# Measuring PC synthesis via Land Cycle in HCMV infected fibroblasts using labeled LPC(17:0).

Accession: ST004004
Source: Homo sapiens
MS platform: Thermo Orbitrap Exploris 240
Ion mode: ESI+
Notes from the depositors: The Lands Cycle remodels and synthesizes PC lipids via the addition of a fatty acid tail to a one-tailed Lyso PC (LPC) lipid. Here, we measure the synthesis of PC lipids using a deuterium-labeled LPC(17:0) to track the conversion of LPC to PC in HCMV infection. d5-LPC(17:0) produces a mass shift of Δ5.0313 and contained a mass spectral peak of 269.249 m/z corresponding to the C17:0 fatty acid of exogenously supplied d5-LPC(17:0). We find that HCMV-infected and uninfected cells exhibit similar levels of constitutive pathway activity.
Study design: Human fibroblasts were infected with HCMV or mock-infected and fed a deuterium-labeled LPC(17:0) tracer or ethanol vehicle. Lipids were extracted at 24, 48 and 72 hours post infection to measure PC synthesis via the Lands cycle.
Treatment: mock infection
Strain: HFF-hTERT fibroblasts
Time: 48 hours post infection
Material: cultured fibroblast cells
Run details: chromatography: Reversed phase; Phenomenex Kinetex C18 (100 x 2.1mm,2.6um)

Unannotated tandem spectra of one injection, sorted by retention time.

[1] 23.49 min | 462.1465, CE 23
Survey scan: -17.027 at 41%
90.052 0.129
98.930 0.141
125.052 0.131
130.133 0.129
155.909 0.124
175.840 0.150
202.077 1.000
203.082 0.183
272.761 0.158

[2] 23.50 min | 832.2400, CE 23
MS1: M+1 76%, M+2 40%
93.946 0.106
221.085 0.125
239.095 0.163
281.050 0.150
299.062 0.274
355.070 1.000
359.030 0.118
359.983 0.093
415.036 0.191
429.090 0.154
500.253 0.107
542.269 0.109
755.427 0.095

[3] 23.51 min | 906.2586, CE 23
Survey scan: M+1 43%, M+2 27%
107.967 0.456
178.161 0.342
222.941 0.356
251.143 0.352
291.857 0.338
311.169 0.334
355.070 0.725
429.089 1.000
786.448 0.404

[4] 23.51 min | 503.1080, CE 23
64.079 0.269
91.021 0.261
149.045 0.521
177.828 0.254
281.051 0.307
286.214 0.301
299.062 0.813
415.037 1.000

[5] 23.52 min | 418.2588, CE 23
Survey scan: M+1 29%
80.064 0.800
97.063 0.956
146.834 0.897
228.966 0.874
268.755 0.900
291.974 1.000
293.287 0.895

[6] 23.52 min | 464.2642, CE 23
65.085 0.257
107.094 0.246
145.898 0.242
163.105 0.247
228.969 1.000
288.856 0.306
296.778 0.285
303.258 0.240

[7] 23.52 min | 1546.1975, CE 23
161.247 0.673
164.862 0.800
179.810 0.903
179.821 0.783
222.460 0.768
252.530 0.804
255.016 0.867
265.375 0.838
346.234 0.933
368.899 0.819
510.522 0.878
511.344 0.920
693.336 0.965
696.732 0.912
705.757 1.000
753.969 0.809
917.227 0.844

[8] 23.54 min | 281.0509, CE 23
50.912 0.264
87.035 0.271
125.099 0.296
153.028 0.280
281.052 1.000

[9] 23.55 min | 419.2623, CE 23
58.896 0.266
200.919 0.201
228.966 1.000
241.303 0.217
297.105 0.204
317.137 0.198
369.390 0.242
372.714 0.229

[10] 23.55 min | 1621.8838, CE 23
183.280 1.000
188.014 0.800
215.970 0.802
222.870 0.809
226.535 0.968
537.992 0.857
624.486 1.000

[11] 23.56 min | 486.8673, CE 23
53.985 0.874
88.978 0.918
139.996 0.917
185.134 0.886
226.264 1.000

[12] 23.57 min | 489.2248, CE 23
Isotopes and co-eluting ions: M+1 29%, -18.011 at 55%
96.042 0.046
114.048 0.053
162.805 0.050
173.056 0.054
335.072 0.051
344.917 0.053
418.995 0.060
471.772 0.051
475.901 0.056
489.225 1.000

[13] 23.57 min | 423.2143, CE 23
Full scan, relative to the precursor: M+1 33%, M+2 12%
55.068 0.076
63.092 0.073
70.042 0.082
136.041 0.080
305.361 0.080
364.022 0.096
423.214 1.000

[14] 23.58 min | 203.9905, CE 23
60.048 0.156
124.089 0.173
125.035 0.151
203.991 1.000

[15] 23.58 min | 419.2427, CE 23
80.912 0.741
88.978 0.941
93.130 0.914
170.893 0.868
325.175 1.000
406.735 0.837

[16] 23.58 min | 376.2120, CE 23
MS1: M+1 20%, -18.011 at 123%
50.964 0.758
133.073 1.000
174.801 0.893
342.145 0.843

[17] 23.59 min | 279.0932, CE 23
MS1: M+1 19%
80.948 0.058
91.923 0.041
123.854 0.038
143.154 0.047
205.043 0.036
275.091 0.060
279.093 1.000

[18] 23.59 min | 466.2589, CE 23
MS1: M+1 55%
58.030 0.844
88.978 1.000
96.961 0.816
103.952 0.961
138.090 0.769
179.131 0.749
236.950 0.831

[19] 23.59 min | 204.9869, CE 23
84.960 0.118
164.115 0.132
204.987 1.000

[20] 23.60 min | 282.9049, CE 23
51.075 1.000
53.030 0.998
114.054 0.965

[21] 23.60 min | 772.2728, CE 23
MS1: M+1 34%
143.964 0.522
169.806 0.534
202.089 1.000
228.968 0.631
301.965 0.582
330.044 0.576
415.082 0.673

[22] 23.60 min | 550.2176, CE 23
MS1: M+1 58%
202.089 1.000
204.792 0.696
341.925 0.683
384.758 0.688
452.905 0.725

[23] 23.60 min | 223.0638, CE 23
51.073 0.216
80.049 0.205
106.868 0.173
115.948 0.203
149.948 0.201
223.064 1.000

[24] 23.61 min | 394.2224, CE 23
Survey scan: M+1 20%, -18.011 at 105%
130.134 0.996
148.128 0.913
149.828 1.000

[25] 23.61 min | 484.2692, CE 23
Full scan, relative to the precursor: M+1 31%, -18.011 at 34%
116.020 0.448
202.089 0.823
228.971 0.507
484.275 1.000

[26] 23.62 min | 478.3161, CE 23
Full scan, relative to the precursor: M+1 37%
58.241 0.753
58.522 0.719
58.863 0.705
61.855 0.825
62.227 0.815
63.837 0.837
72.113 0.875
81.289 0.857
84.176 0.892
94.852 0.798
112.315 0.932
113.605 0.983
130.949 1.000
178.769 0.837
206.128 0.772
219.190 0.767

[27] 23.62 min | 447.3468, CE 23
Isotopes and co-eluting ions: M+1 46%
52.994 0.236
62.996 0.219
63.085 0.208
96.048 0.213
135.987 0.221
153.945 0.228
202.089 0.421
228.966 1.000
382.443 0.214

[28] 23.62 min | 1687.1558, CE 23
150.977 0.781
165.448 0.735
168.549 0.916
171.335 0.823
195.825 0.719
265.287 0.719
272.333 0.718
274.876 0.705
279.612 0.679
383.146 0.727
399.696 0.769
441.853 0.789
446.177 0.911
451.574 0.896
606.133 0.830
1157.885 1.000
1296.580 0.889
1387.735 0.977

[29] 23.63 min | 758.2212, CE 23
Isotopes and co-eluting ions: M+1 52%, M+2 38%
91.058 0.050
149.045 0.141
167.055 0.073
202.089 0.106
221.085 0.156
225.043 0.096
228.969 0.058
239.095 0.192
281.051 0.406
295.103 0.118
299.062 1.000
341.019 0.117
355.070 0.446
359.029 0.430
415.037 0.553
428.868 0.054
429.088 0.681
503.107 0.600
758.226 0.072

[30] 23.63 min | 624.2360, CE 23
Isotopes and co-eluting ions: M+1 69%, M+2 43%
68.100 0.586
135.923 0.632
202.089 1.000
317.920 0.574
361.802 0.578
